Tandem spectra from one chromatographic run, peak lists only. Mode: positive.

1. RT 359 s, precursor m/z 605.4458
```text
133.0827; 97
155.1101; 78
177.1086; 108
189.1151; 86
191.1027; 86
193.1090; 82
199.1234; 93
217.1217; 78
219.1215; 82
233.1876; 86
261.1086; 246
262.1117; 145
263.1092; 82
309.0415; 78
325.1646; 82
326.1657; 78
337.1040; 183
365.1361; 999
365.2037; 86
366.1385; 455
401.2173; 97
453.2229; 89
464.2227; 86
517.4073; 89
559.3364; 86
571.8151; 82
599.3692; 82
603.3995; 298
```

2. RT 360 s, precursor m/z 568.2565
```text
105.0334; 315
106.0360; 20
145.0993; 20
149.0199; 29
149.0600; 999
150.0635; 108
151.0658; 29
193.0860; 537
194.0918; 40
341.1005; 554
342.1037; 51
385.1235; 38
551.1997; 26
566.3298; 37
```

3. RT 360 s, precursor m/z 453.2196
```text
102.0647; 426
105.0358; 338
124.0825; 352
133.0845; 999
140.0873; 367
141.1158; 352
155.0977; 426
165.0917; 617
188.1102; 455
197.0135; 396
226.1138; 426
233.1882; 338
233.2220; 338
235.0322; 338
235.1376; 352
251.8379; 338
254.1510; 455
260.0029; 352
266.1757; 338
277.2124; 573
287.1969; 338
295.0769; 808
302.2112; 352
342.7093; 426
365.1316; 352
370.1449; 367
378.7479; 352
391.1689; 470
```

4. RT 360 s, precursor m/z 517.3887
```text
113.0628; 231
133.0836; 442
139.0490; 240
163.1153; 221
173.0884; 231
177.1324; 221
192.8522; 221
233.0759; 211
233.1934; 355
234.0760; 240
304.0876; 250
305.1842; 240
330.6808; 231
386.2843; 240
396.1713; 240
407.2084; 211
416.2511; 221
452.7796; 403
453.2642; 221
486.2233; 231
508.8382; 999
509.3382; 461
511.3183; 596
511.8266; 221
512.3002; 279
514.2372; 259
515.3608; 288
515.4103; 240
```

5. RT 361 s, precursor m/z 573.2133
```text
105.0349; 112
123.0944; 117
124.0780; 146
125.0967; 112
133.0916; 122
193.0874; 127
234.0790; 117
244.1479; 127
246.8895; 127
261.1089; 624
262.1130; 166
301.1198; 151
301.1475; 107
324.2474; 112
337.1006; 999
338.1032; 229
342.0875; 107
351.1419; 136
357.9784; 107
365.1342; 751
366.1407; 156
367.1556; 161
419.7226; 127
512.6017; 117
520.0475; 132
524.4141; 112
539.5016; 112
557.3349; 112
```

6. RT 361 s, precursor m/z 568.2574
```text
105.0325; 202
145.1232; 54
149.0595; 999
150.0615; 204
165.0638; 57
193.0869; 556
194.0912; 187
195.0952; 49
244.1137; 54
292.1988; 47
297.1890; 52
323.2278; 64
327.6613; 62
341.1020; 563
342.1035; 199
359.0927; 54
365.1191; 69
373.2076; 47
385.1202; 79
386.1358; 52
393.0864; 52
447.3119; 54
449.2804; 49
454.3437; 49
474.0677; 66
528.4973; 79
551.1893; 62
563.8835; 47
```

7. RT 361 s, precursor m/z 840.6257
```text
108.0518; 509
121.0700; 438
122.0685; 491
133.0902; 649
135.0817; 701
147.0837; 947
148.8282; 386
149.0937; 579
171.0644; 403
177.1033; 421
177.1245; 386
233.1867; 964
235.0840; 386
277.2232; 386
318.1006; 438
357.0610; 438
377.0008; 386
463.2764; 473
507.2542; 403
644.2986; 509
731.4749; 421
750.4504; 438
773.8116; 403
780.5243; 386
814.3180; 509
823.5508; 421
824.5497; 999
825.4598; 386
```

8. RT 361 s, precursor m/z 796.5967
```text
91.0516; 297
118.0782; 365
123.1209; 284
133.0815; 297
149.0934; 351
177.1324; 338
186.0840; 378
222.1399; 513
233.1904; 999
235.2029; 297
277.2167; 297
281.1503; 311
307.1847; 297
311.2265; 324
353.2298; 351
365.1429; 486
382.1957; 338
391.0077; 297
391.1903; 338
406.0189; 311
411.2400; 338
481.2989; 324
588.7897; 338
770.2261; 311
773.3250; 365
777.2336; 311
779.5088; 756
780.5150; 378
```

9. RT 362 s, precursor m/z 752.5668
```text
91.0572; 442
105.0353; 480
121.0623; 672
130.0779; 480
133.0868; 999
163.0061; 442
191.9778; 442
210.9260; 442
211.1282; 480
233.1917; 653
237.1340; 576
330.1530; 442
350.0548; 442
405.8907; 442
410.0876; 442
424.2401; 576
435.1416; 538
444.0984; 442
484.2436; 461
495.1776; 519
519.2860; 500
520.2017; 461
583.2832; 461
691.7560; 442
711.9888; 480
735.4871; 692
736.4987; 922
737.5859; 461
```

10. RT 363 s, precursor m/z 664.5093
```text
121.0656; 191
135.0755; 168
147.1181; 206
163.0719; 229
163.1409; 168
177.1086; 274
215.0757; 214
219.0273; 183
220.1322; 168
221.1393; 191
233.1896; 206
261.1198; 183
325.2005; 175
338.1491; 175
346.0855; 183
354.1440; 206
362.1215; 198
363.1168; 175
365.1349; 999
366.1360; 412
385.1264; 198
409.1298; 168
461.2586; 198
484.1429; 183
494.2488; 191
647.4305; 427
648.4549; 465
661.5369; 168
```

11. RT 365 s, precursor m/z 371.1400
```text
101.0248; 32
105.0336; 722
106.0366; 120
108.0415; 34
163.0012; 32
163.0756; 999
163.9621; 35
164.0791; 81
180.9916; 34
189.0059; 37
191.0191; 32
192.9958; 32
220.9870; 37
235.0087; 34
236.9658; 32
238.0045; 50
241.0140; 34
241.9873; 35
255.0164; 41
257.0076; 62
296.0420; 67
298.0570; 40
309.0942; 66
310.0920; 131
343.0371; 38
360.0054; 35
368.1394; 44
369.1163; 69
```

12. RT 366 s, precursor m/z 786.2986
```text
101.9431; 66
105.0335; 404
160.9920; 188
163.0761; 213
179.0015; 113
197.0117; 141
215.0202; 69
249.0406; 69
258.8532; 72
266.1887; 69
285.0210; 72
285.1754; 72
294.2179; 75
322.0658; 125
323.0576; 105
341.0671; 166
342.0753; 86
381.0915; 97
392.9761; 69
444.0950; 999
444.3187; 77
444.7463; 72
445.0980; 376
462.1078; 473
463.1144; 83
510.2053; 75
531.2253; 69
593.3581; 72
```

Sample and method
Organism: Homo sapiens
Instrument: maXis
Material: skin swab
Study: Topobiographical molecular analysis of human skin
